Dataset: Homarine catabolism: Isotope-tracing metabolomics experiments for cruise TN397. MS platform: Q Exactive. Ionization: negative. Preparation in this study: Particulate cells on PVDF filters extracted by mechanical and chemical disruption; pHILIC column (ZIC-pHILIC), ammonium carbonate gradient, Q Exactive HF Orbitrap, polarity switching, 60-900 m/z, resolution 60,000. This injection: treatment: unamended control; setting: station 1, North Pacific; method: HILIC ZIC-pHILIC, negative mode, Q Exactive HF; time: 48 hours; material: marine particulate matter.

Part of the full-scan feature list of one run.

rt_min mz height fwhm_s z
3.23 239.1401 5.5e4 7 -
3.23 227.2017 4.5e4 5 -
3.25 238.8916 4.3e4 8 -
3.27 104.0244 2.4e5 11 -
3.27 123.0667 2.0e5 67 -
3.27 100.0393 1.6e5 41 -
3.27 84.0273 1.5e5 13 -
3.27 213.0891 1.5e5 17 -
3.27 146.0464 9.9e4 18 -
3.27 147.0304 9.5e4 20 -
3.27 196.0625 8.0e4 29 -
3.27 108.0445 6.8e4 27 -
3.27 158.0545 6.4e4 11 -
3.27 227.1049 5.8e4 5 -
3.27 187.0982 5.6e4 6 -
3.28 90.0087 4.8e5 70 -
3.28 174.0780 1.7e5 26 -
3.28 117.0197 1.4e5 7 -
3.28 185.0828 1.2e5 23 -
3.28 200.0574 6.9e4 25 -
3.28 91.0389 6.2e4 6 -
3.30 116.0244 2.6e5 44 -
3.30 336.3279 6.7e4 6 -
3.30 119.0479 6.5e4 59 -
3.30 96.0444 5.6e4 16 -
3.30 215.0936 4.5e4 12 -
3.33 114.9352 1.1e5 19 -
3.33 221.1545 4.8e4 6 -
3.34 159.0669 4.3e5 70 -
3.34 162.0666 2.9e5 32 -
3.34 187.0620 1.6e5 61 -
3.34 138.0300 1.4e5 15 -
3.34 166.0616 1.4e5 21 -
3.34 117.0197 1.1e5 9 -
3.34 142.0402 9.8e4 88 -
3.34 134.0589 8.9e4 9 -
3.34 239.1060 7.3e4 32 -
3.34 132.0387 6.9e4 14 -
3.34 230.1048 6.7e4 28 -
3.34 108.0323 6.6e4 27 -
3.34 255.1003 6.0e4 15 -
3.34 159.0305 5.5e4 10 -
3.34 95.9750 4.6e4 7 -
3.36 84.0444 1.1e5 19 -
3.36 179.0934 4.1e4 6 -
3.37 116.0244 2.3e5 8 -
3.37 170.0466 4.6e4 7 -
3.39 93.0194 1.1e5 10 -
3.39 151.0506 7.6e4 30 -
3.42 249.9703 2.1e5 230 -
3.42 211.0735 6.5e4 23 -
3.42 239.1130 4.4e4 38 -
3.43 225.0892 1.2e5 24 -
3.43 176.0935 5.1e4 7 -
3.43 249.0465 4.6e4 7 -
3.45 196.9231 4.5e4 5 -
3.45 96.9412 4.0e4 9 -
3.46 61.0030 1.9e5 8 -
3.46 80.9157 7.8e4 26 -
3.48 61.9982 1.5e5 111 -
3.48 61.0368 7.5e4 10 -
3.49 117.0911 8.5e4 84 -
3.49 97.9633 3.9e4 9 -
3.51 239.1401 7.4e4 54 -
3.51 199.1700 5.8e4 15 -
3.51 139.9372 3.9e4 10 -
3.52 214.0805 9.6e4 19 -
3.55 160.9718 8.6e4 14 -
3.55 148.0701 4.6e4 9 -
3.57 61.0038 8.1e4 7 -
3.57 88.9870 5.9e4 23 -
3.58 123.0190 1.0e5 27 -
3.58 126.0300 7.8e4 21 -
3.58 147.0556 5.7e4 12 -
3.58 107.0604 4.8e4 18 -
3.58 143.0705 4.6e4 8 -
3.58 113.0235 4.4e4 10 -
3.60 110.9747 3.4e5 14 -
3.60 183.0672 1.2e5 22 -
3.60 93.0277 8.2e4 22 -
3.60 336.3276 6.3e4 16 -
3.62 63.9995 1.0e5 120 -
3.62 117.9277 5.6e4 16 -
3.63 114.9352 1.0e5 8 -
3.63 117.0196 1.0e5 11 -
3.63 112.0142 6.4e4 14 -
3.65 160.0509 1.6e5 48 -
3.65 80.0243 8.6e4 14 -
3.65 122.0544 6.8e4 15 -
3.65 137.0711 6.4e4 29 -
3.65 91.0390 6.1e4 13 -
3.65 132.0388 5.8e4 11 -
3.66 90.9703 5.7e4 13 -
3.68 115.0139 5.2e4 15 -
3.69 93.0083 3.9e5 64 -
3.69 108.0557 3.9e5 24 -
3.69 175.0620 3.5e5 15 -
3.69 149.0461 3.3e5 9 -
3.69 116.0244 3.1e5 30 -
3.69 172.0623 3.0e5 28 -
